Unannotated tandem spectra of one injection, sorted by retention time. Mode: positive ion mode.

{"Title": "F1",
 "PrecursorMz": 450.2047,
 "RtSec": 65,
 "mz_values": [433.1742,119.0843,415.3179,397.3051,432.3452,397.3305,377.0786,414.3491,433.2716,433.3346],
 "intensity_values": [100,27,12,11,6,6,6,5,4,4]}

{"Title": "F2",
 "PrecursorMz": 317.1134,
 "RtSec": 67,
 "mz_values": [317.1162,282.2514,300.2617,264.2422,246.2329,254.2565,256.9633,299.2606,281.2537,156.1512],
 "intensity_values": [100,62,32,9,6,5,4,4,3,3]}

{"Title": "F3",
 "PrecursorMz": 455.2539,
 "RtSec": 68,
 "mz_values": [455.2520,59.0624,419.3551,395.1609,384.3400,437.3638,383.3241,239.1543,438.3420],
 "intensity_values": [100,39,1,1,1,1,1,1,1]}

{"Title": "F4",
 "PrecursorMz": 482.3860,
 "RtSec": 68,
 "mz_values": [184.0727,447.3501,465.3596,429.3376,482.3812,411.3296,279.2336,401.3462,464.3114,315.2346],
 "intensity_values": [100,63,53,38,23,19,15,15,10,7]}

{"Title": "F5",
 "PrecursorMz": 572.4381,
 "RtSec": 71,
 "mz_values": [572.4374,184.0726,555.4205,537.4225,295.2225,133.0841,415.2609,519.3990,89.0607,177.1127],
 "intensity_values": [100,78,31,13,10,6,6,5,4,4]}

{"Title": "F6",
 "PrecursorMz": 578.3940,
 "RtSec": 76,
 "mz_values": [520.3403,578.3937,184.0732,502.3297,104.1070],
 "intensity_values": [100,16,14,7,2]}

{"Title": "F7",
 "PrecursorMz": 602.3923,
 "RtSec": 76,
 "mz_values": [544.3401,602.3915,184.0723,526.3307,104.1059],
 "intensity_values": [100,17,11,5,2]}

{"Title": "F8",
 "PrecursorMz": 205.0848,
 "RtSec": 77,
 "mz_values": [149.0233,145.0075,118.0844,121.0316,93.0338,163.0179,57.0732,188.0953,205.0870,187.1125],
 "intensity_values": [100,14,7,6,5,4,4,3,3,3]}

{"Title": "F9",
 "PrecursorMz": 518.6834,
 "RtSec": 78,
 "mz_values": [184.0711,494.3233,415.2110,421.3515,119.0852,104.1086,459.2302,459.2570,502.3395,457.2207],
 "intensity_values": [100,56,49,39,34,32,29,25,25,21]}

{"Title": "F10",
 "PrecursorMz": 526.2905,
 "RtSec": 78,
 "mz_values": [526.2965,385.2745,508.2867,467.2752,354.2807,337.2693,311.2403,509.3855,491.3906,423.2458],
 "intensity_values": [100,28,11,8,2,1,1,1,1,1]}

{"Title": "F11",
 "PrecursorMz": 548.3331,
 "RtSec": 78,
 "mz_values": [548.3387,184.0739,505.2361,531.1968,487.2240,475.1402,546.5841,124.9983,530.3481,86.0965],
 "intensity_values": [100,36,8,2,2,2,1,1,1,1]}

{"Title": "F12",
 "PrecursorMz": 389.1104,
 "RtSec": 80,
 "mz_values": [223.0627,281.0512,207.0334,297.0808,149.0422,371.3045,372.3112,129.0548,333.0993,345.0225],
 "intensity_values": [100,87,63,41,33,26,23,14,12,12]}

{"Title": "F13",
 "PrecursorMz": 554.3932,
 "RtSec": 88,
 "mz_values": [496.3401,184.0730,554.3931,478.3284,519.4031,413.2696,537.4149],
 "intensity_values": [100,33,20,5,2,2,2]}

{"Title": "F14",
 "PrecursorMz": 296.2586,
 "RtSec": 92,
 "mz_values": [149.0231,279.1595,205.0856,296.2577,121.0287],
 "intensity_values": [100,21,19,3,3]}

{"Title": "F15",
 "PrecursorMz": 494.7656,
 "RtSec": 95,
 "mz_values": [476.3821,477.3954,459.3477,434.3712,104.1052,416.3537,184.0757,476.3244,184.0665,477.3368],
 "intensity_values": [100,42,41,40,39,39,33,32,26,21]}

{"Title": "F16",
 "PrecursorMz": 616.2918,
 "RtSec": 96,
 "mz_values": [616.2985,534.2938,518.3215,459.2520,513.1944,557.1646,453.1802,475.2175,496.3458,203.0082],
 "intensity_values": [100,66,48,15,14,13,9,7,5,5]}

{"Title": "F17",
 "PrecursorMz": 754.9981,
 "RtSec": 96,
 "mz_values": [518.3240,496.3407,459.2465,754.9957,519.3293,497.3458,184.0728,478.3254,104.1069],
 "intensity_values": [100,73,17,16,9,9,5,5,3]}

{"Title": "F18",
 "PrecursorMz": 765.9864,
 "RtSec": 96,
 "mz_values": [518.3229,765.9876,459.2490,519.3275,104.1077,460.2530,534.2969],
 "intensity_values": [100,25,21,10,2,1,1]}

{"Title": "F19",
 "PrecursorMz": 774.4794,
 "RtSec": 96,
 "mz_values": [534.2969,518.3250,535.2984,519.3284,475.2331,496.3281,536.2972,459.2402,460.2572,104.1071],
 "intensity_values": [100,63,61,25,15,9,7,7,7,6]}

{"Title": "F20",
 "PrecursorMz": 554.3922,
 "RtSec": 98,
 "mz_values": [496.3408,554.3945,184.0730,478.3309,104.1069],
 "intensity_values": [100,14,13,9,3]}

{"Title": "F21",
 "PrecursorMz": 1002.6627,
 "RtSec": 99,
 "mz_values": [1002.6634,991.6758,496.3405,992.6819,518.3228,534.2973,497.3448,459.2510,478.3310,519.3309],
 "intensity_values": [100,76,19,18,12,4,2,1,1,1]}

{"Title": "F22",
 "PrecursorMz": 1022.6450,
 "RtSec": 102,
 "mz_values": [534.2996,518.3239,1013.6563,1014.6560,535.3018,496.3387,519.3282,536.2988,1015.6764,497.3406],
 "intensity_values": [100,73,73,61,58,38,33,31,25,11]}

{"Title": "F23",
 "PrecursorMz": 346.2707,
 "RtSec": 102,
 "mz_values": [346.2742,329.0072,302.0288,98.9845,214.0557,329.2528,285.9983,251.0014,329.0920,284.0157],
 "intensity_values": [100,25,17,12,11,9,9,8,8,8]}

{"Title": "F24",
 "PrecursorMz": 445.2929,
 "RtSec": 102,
 "mz_values": [445.2936,389.1269,223.0530,279.1133,335.1761,333.0674,271.1994,353.2045,241.0625,297.1227],
 "intensity_values": [100,11,6,4,2,2,2,2,2,1]}

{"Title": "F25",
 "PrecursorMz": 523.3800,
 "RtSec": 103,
 "mz_values": [184.0731,505.3484,185.0759,104.1076,124.9997,521.6956,340.2935,105.1106,86.0966,446.2769],
 "intensity_values": [100,54,32,18,5,5,5,5,4,3]}

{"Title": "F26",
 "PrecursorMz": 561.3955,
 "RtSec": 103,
 "mz_values": [561.4031,502.2408,104.1070,501.2455,559.6226,531.3311,501.2277,86.0950],
 "intensity_values": [100,11,2,1,1,1,1,1]}

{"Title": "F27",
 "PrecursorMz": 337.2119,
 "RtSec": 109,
 "mz_values": [59.0627,337.2109,151.0953,320.2933,152.0996,279.0938,89.0610,201.0524,134.0883,133.0845],
 "intensity_values": [100,34,29,18,16,8,5,3,3,2]}

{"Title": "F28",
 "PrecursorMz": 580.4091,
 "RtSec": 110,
 "mz_values": [522.3567,580.4111,184.0731,504.3450,104.1074,302.1448,301.1418],
 "intensity_values": [100,16,10,7,2,2,1]}

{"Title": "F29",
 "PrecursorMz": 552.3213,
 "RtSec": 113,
 "mz_values": [552.3259,535.4008,88.1109,492.1843,517.3936,184.0736,509.2687,385.3021,186.0813,535.3193],
 "intensity_values": [100,23,14,7,6,6,5,5,4,4]}

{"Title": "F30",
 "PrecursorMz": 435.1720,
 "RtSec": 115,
 "mz_values": [229.0011,183.0406,165.0291,417.3395,147.0187,117.0086,379.1171,399.3288,159.0178,379.1024],
 "intensity_values": [100,54,31,26,15,15,14,12,11,10]}

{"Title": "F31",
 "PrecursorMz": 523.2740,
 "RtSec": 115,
 "mz_values": [184.0732,505.3499,185.0759,104.1073,105.1100,521.6979,340.2944,124.9998,59.0623,86.0972],
 "intensity_values": [100,62,28,23,6,6,5,5,4,3]}

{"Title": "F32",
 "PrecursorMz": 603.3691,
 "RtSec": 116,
 "mz_values": [325.2120,603.3681,301.1423,545.3431,585.4550,323.1835,324.1911,486.2536,486.2835],
 "intensity_values": [100,58,19,3,3,3,2,1,1]}

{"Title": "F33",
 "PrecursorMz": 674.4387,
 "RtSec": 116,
 "mz_values": [674.4388,184.0725,614.1953,616.1800,534.3225,614.3300,616.4597,657.4669,672.2947,535.3250],
 "intensity_values": [100,17,5,4,2,1,1,1,1,1]}

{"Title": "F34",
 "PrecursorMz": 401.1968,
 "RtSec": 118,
 "mz_values": [401.1980,341.1844,319.1923,360.2381,261.1684,383.2622,341.1070,59.0621,366.3561,313.2592],
 "intensity_values": [100,28,15,3,3,2,1,1,1,1]}

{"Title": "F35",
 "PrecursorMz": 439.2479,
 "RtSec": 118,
 "mz_values": [319.1948,439.2473,379.2179,263.1293,207.1020,267.2889,135.0799,337.2032,305.1777,161.1294],
 "intensity_values": [100,86,19,8,7,6,5,5,5,4]}

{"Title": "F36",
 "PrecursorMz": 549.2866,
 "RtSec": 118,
 "mz_values": [532.2792,490.2410,184.0725,531.3624,104.1060,119.0844,59.0621,185.0753,489.2371,437.1989],
 "intensity_values": [100,60,55,33,24,19,15,13,12,9]}

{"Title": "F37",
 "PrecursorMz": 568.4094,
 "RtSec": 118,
 "mz_values": [510.3571,568.4090,184.0728,492.3462,104.1068],
 "intensity_values": [100,18,11,6,2]}

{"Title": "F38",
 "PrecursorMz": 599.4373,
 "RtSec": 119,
 "mz_values": [319.1938,512.3629,59.0619,526.3014,511.3530,219.1756,597.5906,510.3681,470.2160,184.0743],
 "intensity_values": [100,30,22,12,12,12,12,10,8,7]}

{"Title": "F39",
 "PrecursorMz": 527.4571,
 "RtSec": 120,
 "mz_values": [328.2053,327.2023,510.4075,133.0855,89.0597,177.1113,510.1944,134.0888,178.1143,283.1737],
 "intensity_values": [100,89,39,33,17,16,13,8,7,5]}

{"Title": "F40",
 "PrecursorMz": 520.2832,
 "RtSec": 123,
 "mz_values": [503.2557,447.1945,313.1198,184.0717,369.1793,171.1145,502.3284,283.1125,257.0562,227.0428],
 "intensity_values": [100,37,20,6,4,3,2,2,2,2]}

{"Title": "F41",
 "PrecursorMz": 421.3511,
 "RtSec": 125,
 "mz_values": [239.1482,320.1991,133.0869,385.3112,338.9711,89.0586,403.3493,251.1828,360.9586,153.0756],
 "intensity_values": [100,39,28,26,24,19,17,12,7,7]}

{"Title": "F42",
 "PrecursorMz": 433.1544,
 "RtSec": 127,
 "mz_values": [433.1556,377.0935,321.0299,335.1792,223.0512,279.1144,244.9981,271.2056,147.1162,215.1425],
 "intensity_values": [100,29,15,9,8,7,5,4,4,4]}

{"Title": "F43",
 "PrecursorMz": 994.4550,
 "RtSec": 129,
 "mz_values": [489.2178,994.4606,506.2444,433.1543,377.0934,977.4271,865.3070,921.3751,546.3545],
 "intensity_values": [100,59,44,40,14,12,11,8,5]}

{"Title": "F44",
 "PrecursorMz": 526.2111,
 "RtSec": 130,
 "mz_values": [509.1872,184.0731,453.1243,327.2016,526.2128,509.4048,185.0762,186.0771,223.0515,397.0589],
 "intensity_values": [100,23,21,18,13,12,10,7,6,5]}

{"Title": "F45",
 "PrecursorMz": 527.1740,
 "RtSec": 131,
 "mz_values": [527.1722,510.1854,510.4089,454.1271,471.1118,184.0733,327.2025,328.2062,185.0744,186.0745],
 "intensity_values": [100,36,6,6,6,4,4,3,2,2]}

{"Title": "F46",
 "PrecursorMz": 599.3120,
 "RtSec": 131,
 "mz_values": [599.3130,531.2735,119.0844,69.0460,397.2011,263.1265,411.1844,111.0907,470.2326,219.1733],
 "intensity_values": [100,64,10,8,5,4,4,3,3,3]}

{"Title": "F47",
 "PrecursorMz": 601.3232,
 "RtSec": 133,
 "mz_values": [71.0622,345.2134,533.2857,565.3837,583.3831,541.3618,120.0899,566.4604,532.2758,119.0844],
 "intensity_values": [100,83,47,18,17,12,11,10,9,8]}

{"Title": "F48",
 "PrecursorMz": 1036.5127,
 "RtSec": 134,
 "mz_values": [531.2767,1036.5164,548.3023,547.2752,397.2025,506.3641,119.0847,411.1812,307.1177,489.2179],
 "intensity_values": [100,57,55,5,4,4,3,2,2,2]}

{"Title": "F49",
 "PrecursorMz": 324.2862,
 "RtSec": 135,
 "mz_values": [324.2880,289.2610,149.0276,307.1433,307.2673,307.2493,115.0688,191.1751,307.1834,307.2138],
 "intensity_values": [100,11,11,11,8,6,5,4,4,4]}

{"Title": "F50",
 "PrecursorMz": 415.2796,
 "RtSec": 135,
 "mz_values": [415.2823,295.1942,355.2147,119.0856,313.2068,296.1974,373.2278,380.3230,135.0787,397.3083],
 "intensity_values": [100,80,22,11,3,2,2,1,1,1]}

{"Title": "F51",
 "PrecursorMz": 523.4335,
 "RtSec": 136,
 "mz_values": [523.4321,505.4250,184.0733,505.3537,487.4208,506.3442,469.3961,104.1088,185.0728,505.3885],
 "intensity_values": [100,66,62,26,21,10,9,8,7,7]}

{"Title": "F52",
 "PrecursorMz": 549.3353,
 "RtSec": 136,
 "mz_values": [532.2802,119.0855,398.2070,120.0887,263.1284,412.1814,264.1306,133.0647,397.2041,490.2910],
 "intensity_values": [100,26,11,10,7,7,6,6,4,3]}

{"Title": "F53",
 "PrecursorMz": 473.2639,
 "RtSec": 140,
 "mz_values": [473.2668,59.0625,413.2613,471.7473,411.1874,353.1438,295.2162,411.1745],
 "intensity_values": [100,20,3,2,1,1,1,1]}

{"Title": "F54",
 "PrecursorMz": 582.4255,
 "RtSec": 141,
 "mz_values": [524.3724,582.4263,184.0733,506.3630,104.1074],
 "intensity_values": [100,14,10,8,2]}

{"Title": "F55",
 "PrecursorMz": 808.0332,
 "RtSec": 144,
 "mz_values": [546.3548,808.0358,487.2801,547.3575,488.2860,104.1080],
 "intensity_values": [100,29,18,11,2,1]}

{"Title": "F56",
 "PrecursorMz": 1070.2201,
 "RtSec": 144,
 "mz_values": [546.3539,1070.2267,547.3593,487.2815,488.2872,1067.3170,104.1073,805.0366,524.3758,538.3898],
 "intensity_values": [100,89,55,20,9,3,2,2,2,2]}

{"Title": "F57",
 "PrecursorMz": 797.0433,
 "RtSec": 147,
 "mz_values": [546.3553,524.3724,797.0414,487.2801,547.3595,525.3766,506.3626,184.0732,104.1065,488.2822],
 "intensity_values": [100,69,18,13,9,6,4,3,2,1]}

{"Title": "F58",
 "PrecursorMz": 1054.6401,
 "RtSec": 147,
 "mz_values": [524.3726,1054.6372,506.3609,546.3563],
 "intensity_values": [100,14,2,2]}

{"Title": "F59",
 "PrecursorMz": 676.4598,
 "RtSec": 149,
 "mz_values": [676.4561,616.1790,184.0726,640.4641,557.1641],
 "intensity_values": [100,27,18,1,1]}

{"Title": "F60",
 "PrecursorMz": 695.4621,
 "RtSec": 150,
 "mz_values": [554.3377,695.4652,580.5415,554.8417,59.0619,104.1074,635.4516,562.3201,605.2018,262.0842],
 "intensity_values": [100,64,63,22,9,8,8,6,5,4]}

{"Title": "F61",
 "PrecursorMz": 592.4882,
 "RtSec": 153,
 "mz_values": [557.4553,575.4695,539.4439,461.3615,279.2337,389.3443,521.4355,403.3524,475.3749,265.2151],
 "intensity_values": [100,65,11,10,10,8,7,7,5,4]}

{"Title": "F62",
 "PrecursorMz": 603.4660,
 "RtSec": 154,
 "mz_values": [603.4714,321.2123,542.2189,339.2213,323.2802,59.0622,543.2845,543.3076,542.2651,505.3239],
 "intensity_values": [100,72,3,3,2,2,1,1,1,1]}

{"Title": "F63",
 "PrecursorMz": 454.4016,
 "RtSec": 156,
 "mz_values": [454.3998,437.3777,240.1512,241.1550,239.1497,133.0851,419.3447,89.0619,134.0883,391.3593],
 "intensity_values": [100,35,27,24,19,7,7,6,4,4]}

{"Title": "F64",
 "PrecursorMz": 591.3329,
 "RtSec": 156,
 "mz_values": [591.3294,574.4584,59.0620,556.4540,532.2820,311.2166,321.2127,538.4451,573.4753,339.2468],
 "intensity_values": [100,12,7,6,3,3,3,2,2,2]}

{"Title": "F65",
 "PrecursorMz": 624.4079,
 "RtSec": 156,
 "mz_values": [624.4075,607.4968,59.0615,589.4885,184.0748,607.4623,606.4376,291.1996,571.4754,583.3739],
 "intensity_values": [100,16,14,13,11,9,8,8,7,7]}

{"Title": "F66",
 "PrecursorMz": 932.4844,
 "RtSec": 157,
 "mz_values": [637.3069,654.3336,932.4875,581.2446,279.1587],
 "intensity_values": [100,54,16,9,2]}

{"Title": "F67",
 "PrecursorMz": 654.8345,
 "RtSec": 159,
 "mz_values": [638.3126,637.3091,581.2466,582.2496,525.1837,526.1871,337.0252,393.0880,469.1203,654.8371],
 "intensity_values": [100,75,43,31,13,8,5,5,3,2]}

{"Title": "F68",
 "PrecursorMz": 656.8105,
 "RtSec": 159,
 "mz_values": [639.3152,637.3098,640.3203,583.2527,656.8137,581.2463,654.3362,584.2554,582.2485,638.3145],
 "intensity_values": [100,98,53,41,35,32,14,14,11,10]}

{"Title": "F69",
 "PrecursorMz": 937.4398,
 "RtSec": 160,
 "mz_values": [659.2896,937.4457,301.1415,637.3068,638.3051,655.3326,583.3900],
 "intensity_values": [100,95,41,2,1,1,1]}

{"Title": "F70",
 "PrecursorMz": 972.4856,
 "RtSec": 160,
 "mz_values": [637.3073,654.3353,972.4855,638.3127,581.2443,655.3391,582.2430,525.1816],
 "intensity_values": [100,46,32,21,13,6,3,2]}

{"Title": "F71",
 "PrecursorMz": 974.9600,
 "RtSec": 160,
 "mz_values": [637.3089,974.9648,659.2904,654.3331,638.3111,660.2949,581.2441,655.3395,966.4519,639.3107],
 "intensity_values": [100,80,72,25,20,12,12,5,5,5]}

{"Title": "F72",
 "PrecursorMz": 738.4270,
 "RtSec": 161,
 "mz_values": [738.4198,637.3072,102.1276,581.2448,102.0902,525.1819,659.2932,101.1066],
 "intensity_values": [100,28,20,9,3,2,1,1]}

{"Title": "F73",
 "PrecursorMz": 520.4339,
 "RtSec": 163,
 "mz_values": [503.4102,503.2390,184.0743,467.3960,377.0947,485.4031,433.1531,304.2330,503.3159,239.1700],
 "intensity_values": [100,29,22,19,18,14,12,11,11,10]}

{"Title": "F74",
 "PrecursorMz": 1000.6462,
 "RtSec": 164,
 "mz_values": [364.3424,1000.6400,347.3163,151.0958,637.3112,710.3879,659.3088,654.3288,660.2989,659.2799],
 "intensity_values": [100,58,36,24,4,2,2,1,1,1]}

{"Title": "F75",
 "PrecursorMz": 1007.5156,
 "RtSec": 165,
 "mz_values": [370.3028,369.2987,637.3077,371.3053,724.4145,947.5481,654.3326,638.3046,947.5198,724.4446],
 "intensity_values": [100,82,49,42,32,14,13,13,9,8]}

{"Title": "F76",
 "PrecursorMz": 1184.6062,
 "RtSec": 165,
 "mz_values": [531.2754,1184.6057,637.3079,548.2985,654.3315,397.2016,411.1810,119.0848,307.1180,263.1268],
 "intensity_values": [100,58,15,10,7,5,3,2,2,1]}

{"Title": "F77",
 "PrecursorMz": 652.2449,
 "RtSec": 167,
 "mz_values": [635.2911,184.0727,579.2341,570.2428,219.1743,220.1733,635.3766,652.2410,650.3449,634.4319],
 "intensity_values": [100,9,5,2,2,2,1,1,1,1]}

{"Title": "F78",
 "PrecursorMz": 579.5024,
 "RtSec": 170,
 "mz_values": [301.1404,579.4990,561.4883,534.2931],
 "intensity_values": [100,17,7,1]}

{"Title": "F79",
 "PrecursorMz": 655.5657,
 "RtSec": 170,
 "mz_values": [638.3096,582.2451,655.5613,526.1832,581.2438,525.1786,637.3057,393.0887,337.0210],
 "intensity_values": [100,33,9,6,5,2,1,1,1]}

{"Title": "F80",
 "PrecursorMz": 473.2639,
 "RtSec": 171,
 "mz_values": [473.2679,59.0621,301.1394,305.1929,324.3253,306.1941],
 "intensity_values": [100,21,2,1,1,1]}

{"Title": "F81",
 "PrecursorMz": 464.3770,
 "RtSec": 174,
 "mz_values": [184.0730,429.3451,447.3422,447.3638,411.3310,301.1424,74.0961,447.1234,429.4011,86.0976],
 "intensity_values": [100,43,41,33,29,29,27,24,23,18]}

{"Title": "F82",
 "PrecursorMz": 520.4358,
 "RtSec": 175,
 "mz_values": [503.4099,279.2335,467.3878,485.4034,184.0731,251.2008,223.1708,239.1621,391.2879,503.3127],
 "intensity_values": [100,21,21,14,11,11,10,9,6,6]}

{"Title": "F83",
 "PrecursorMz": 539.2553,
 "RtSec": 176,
 "mz_values": [539.2556,159.0801,483.1946,184.0718,522.4208,521.3829,175.0165,231.0769,253.1241,504.4102],
 "intensity_values": [100,27,15,11,11,11,8,7,6,5]}

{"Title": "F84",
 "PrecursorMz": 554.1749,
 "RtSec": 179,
 "mz_values": [371.1029,355.0712,554.1769,223.0633,281.0517,266.9987,537.1495,207.0323,297.0827,519.1376],
 "intensity_values": [100,63,29,25,19,17,10,7,6,6]}

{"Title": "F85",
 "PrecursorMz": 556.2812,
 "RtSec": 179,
 "mz_values": [539.2587,373.1004,556.2792,159.0802,357.0681,483.1938,371.1019,355.0719,231.0798,372.1065],
 "intensity_values": [100,18,16,16,12,9,7,5,5,4]}

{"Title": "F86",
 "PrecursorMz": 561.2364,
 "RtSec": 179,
 "mz_values": [561.2375,543.4839,543.3553],
 "intensity_values": [100,3,1]}

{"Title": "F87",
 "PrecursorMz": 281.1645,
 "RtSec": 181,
 "mz_values": [151.0277,150.0255,149.0221,281.1643,207.0918,206.0889,205.0857,121.0291,122.0336,123.0316],
 "intensity_values": [100,84,54,27,22,8,6,4,4,3]}

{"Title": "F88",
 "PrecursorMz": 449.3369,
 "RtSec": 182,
 "mz_values": [59.0616,431.3527,414.3314,413.3437,432.3144,171.1550],
 "intensity_values": [100,30,10,10,5,3]}

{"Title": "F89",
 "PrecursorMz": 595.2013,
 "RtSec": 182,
 "mz_values": [595.2031,560.4807,578.4890,317.1156,542.4670,577.4878,59.0629,559.4654,279.2311,391.3583],
 "intensity_values": [100,90,56,38,28,24,23,14,12,6]}

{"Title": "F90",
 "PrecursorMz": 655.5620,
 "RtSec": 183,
 "mz_values": [638.3086,655.5562,582.2482,59.0623,526.1877,620.3019,619.4382,581.2254,581.2574,444.3359],
 "intensity_values": [100,94,29,7,5,4,4,2,2,2]}

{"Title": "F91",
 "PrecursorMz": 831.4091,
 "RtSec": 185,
 "mz_values": [553.2575,831.4163,301.1399,813.5519,184.0716,532.2703],
 "intensity_values": [100,30,12,3,1,1]}

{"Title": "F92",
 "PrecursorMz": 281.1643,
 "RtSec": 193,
 "mz_values": [151.0283,150.0258,149.0224,281.1644,207.0911,206.0875,205.0858,123.0344,122.0324,121.0316],
 "intensity_values": [100,87,51,32,20,8,4,4,3,3]}

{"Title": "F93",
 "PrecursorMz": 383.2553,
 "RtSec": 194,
 "mz_values": [323.2263,383.2571,301.1434,341.2343,324.2287],
 "intensity_values": [100,89,6,3,1]}

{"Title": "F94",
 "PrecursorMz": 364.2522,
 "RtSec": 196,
 "mz_values": [323.2249,329.2963,347.3062,255.2587,327.2893,254.2552,341.2364,328.2930,253.2516,273.2724],
 "intensity_values": [100,79,50,11,6,5,5,4,4,3]}

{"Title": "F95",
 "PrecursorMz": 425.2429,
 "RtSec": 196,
 "mz_values": [324.2307,425.2429,323.2273,384.2556,367.2809,343.2003,80.9492,342.2401,343.1857,365.2699],
 "intensity_values": [100,41,29,26,8,7,7,6,5,4]}

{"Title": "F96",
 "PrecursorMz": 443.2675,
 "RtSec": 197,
 "mz_values": [443.2614,323.2271,309.2103,383.2484,324.2296,327.2236,341.2289,353.2406,365.2243,98.9755],
 "intensity_values": [100,52,50,22,3,2,1,1,1,1]}

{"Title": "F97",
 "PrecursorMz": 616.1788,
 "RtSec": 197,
 "mz_values": [616.1783,557.1706,599.5270,281.2508,299.2571,317.2724,318.2810,282.2535,581.4699,581.5311],
 "intensity_values": [100,8,6,4,1,1,1,1,1,1]}

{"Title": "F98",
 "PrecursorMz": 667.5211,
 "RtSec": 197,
 "mz_values": [667.5215,323.2271,607.4996,309.2112,383.2439,607.3962,301.1443,341.2284,625.5143,650.4706],
 "intensity_values": [100,24,19,13,5,1,1,1,1,1]}

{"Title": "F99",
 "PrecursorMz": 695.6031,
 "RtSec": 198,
 "mz_values": [351.3090,695.6052,580.5403,635.4710,350.3056,635.5056,329.2448,637.3472,59.0623,675.5370],
 "intensity_values": [100,46,27,4,2,2,2,2,1,1]}

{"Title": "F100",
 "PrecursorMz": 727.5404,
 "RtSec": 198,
 "mz_values": [667.5235,443.2685,727.5392,309.2123,383.2540,323.2267,607.5013,668.5191,301.1407,668.4162],
 "intensity_values": [100,25,18,11,8,5,4,2,1,1]}

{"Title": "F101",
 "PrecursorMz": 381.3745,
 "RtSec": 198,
 "mz_values": [102.1278,103.1297,323.2231,363.3524,149.0227,205.0815,150.0285,279.1542,103.0332,345.3543],
 "intensity_values": [100,34,24,19,15,13,11,10,10,9]}

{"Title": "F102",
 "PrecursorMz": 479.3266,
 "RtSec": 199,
 "mz_values": [479.3271,88.1124,59.0617,461.4041,309.2040,89.1170,443.3401,301.1407,443.2768,338.1958],
 "intensity_values": [100,23,21,6,6,5,5,4,4,3]}

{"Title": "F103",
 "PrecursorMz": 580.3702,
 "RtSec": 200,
 "mz_values": [301.1404,302.1444,562.4911,219.1736,580.3748,545.4762,544.4825,526.4740,563.4570,545.4413],
 "intensity_values": [100,99,6,6,3,3,2,1,1,1]}

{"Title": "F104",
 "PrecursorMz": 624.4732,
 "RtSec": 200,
 "mz_values": [431.3887,165.0905,607.4208,141.0185,429.3734],
 "intensity_values": [100,32,15,1,1]}

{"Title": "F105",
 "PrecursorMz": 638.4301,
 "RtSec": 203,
 "mz_values": [638.4272,59.0622,582.2811,354.1902,621.3205,353.1896,526.2167,165.0306,621.5082,527.0165],
 "intensity_values": [100,13,7,2,2,2,1,1,1,1]}

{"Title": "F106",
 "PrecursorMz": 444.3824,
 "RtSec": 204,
 "mz_values": [444.3799,59.0629,324.2298,427.3799,381.3712,74.0978,363.3632,310.2150,185.1151,391.3609],
 "intensity_values": [100,30,13,13,12,7,6,6,6,6]}

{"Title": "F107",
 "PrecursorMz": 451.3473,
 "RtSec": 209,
 "mz_values": [451.3503,59.0627,434.3696,416.3614,392.2844,434.3904,433.4003,60.0637,350.2474,60.0860],
 "intensity_values": [100,28,11,10,10,6,6,5,5,3]}

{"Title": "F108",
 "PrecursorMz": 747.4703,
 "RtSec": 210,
 "mz_values": [618.3176,747.4750,674.3827,562.2544,730.4431,506.1963,276.1002,438.2041,600.3030,544.2460],
 "intensity_values": [100,76,38,37,26,21,15,14,10,7]}

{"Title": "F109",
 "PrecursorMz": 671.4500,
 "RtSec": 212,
 "mz_values": [393.2990,671.4534,301.1415,611.3858,635.4378],
 "intensity_values": [100,26,10,1,1]}

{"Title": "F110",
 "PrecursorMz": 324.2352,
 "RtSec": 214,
 "mz_values": [324.2349,112.0757,146.0629,149.0233,123.1157,69.0717,205.0879,279.1607,186.0927,179.1770],
 "intensity_values": [100,16,13,4,4,3,2,2,1,1]}

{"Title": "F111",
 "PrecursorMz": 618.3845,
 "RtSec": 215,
 "mz_values": [618.3802,88.1125,559.1660,601.4875,340.3465,339.3414,531.2729,531.2916,467.2789,338.2274],
 "intensity_values": [100,15,3,1,1,1,1,1,1,1]}

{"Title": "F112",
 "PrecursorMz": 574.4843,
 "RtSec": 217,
 "mz_values": [574.4760,279.1590,557.4550,149.0222,205.0849,277.2159,279.2327,539.4501,521.4389,473.3665],
 "intensity_values": [100,95,71,35,28,13,13,12,7,6]}

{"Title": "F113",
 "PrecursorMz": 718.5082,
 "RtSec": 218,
 "mz_values": [718.5016,616.1777,184.0726,617.1862,557.1630,658.4430,701.2906,434.2433],
 "intensity_values": [100,28,12,6,1,1,1,1]}

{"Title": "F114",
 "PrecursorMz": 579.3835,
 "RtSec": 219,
 "mz_values": [301.1410,579.3835,561.4877,59.0622,543.4786,300.1914],
 "intensity_values": [100,29,9,2,2,1]}

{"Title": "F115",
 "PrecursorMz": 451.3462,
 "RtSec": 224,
 "mz_values": [451.3429,59.0624,301.1538,60.0639,421.2689,149.0269,173.0836,60.0811,392.2990,434.3792],
 "intensity_values": [100,25,9,6,3,3,3,2,2,2]}

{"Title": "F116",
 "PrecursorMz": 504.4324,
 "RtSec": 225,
 "mz_values": [428.3598,446.3758,149.0206,391.2873,446.3552,167.0332,337.2106,446.4049,119.0833,133.0625],
 "intensity_values": [100,62,40,35,18,14,13,13,12,10]}

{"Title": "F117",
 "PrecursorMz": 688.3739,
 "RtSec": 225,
 "mz_values": [688.3694,671.3395,551.2807,392.2864,391.2853,393.2896,431.2306,671.3702,149.0227,279.1593],
 "intensity_values": [100,57,46,34,33,33,27,19,15,14]}

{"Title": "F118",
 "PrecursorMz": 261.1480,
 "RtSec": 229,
 "mz_values": [98.9752,158.9988,99.9801,140.0057,201.0582,202.9187,160.0021,159.0288,141.0133,219.0270],
 "intensity_values": [100,97,50,40,38,29,25,17,16,10]}

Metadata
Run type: pooled QC
Project: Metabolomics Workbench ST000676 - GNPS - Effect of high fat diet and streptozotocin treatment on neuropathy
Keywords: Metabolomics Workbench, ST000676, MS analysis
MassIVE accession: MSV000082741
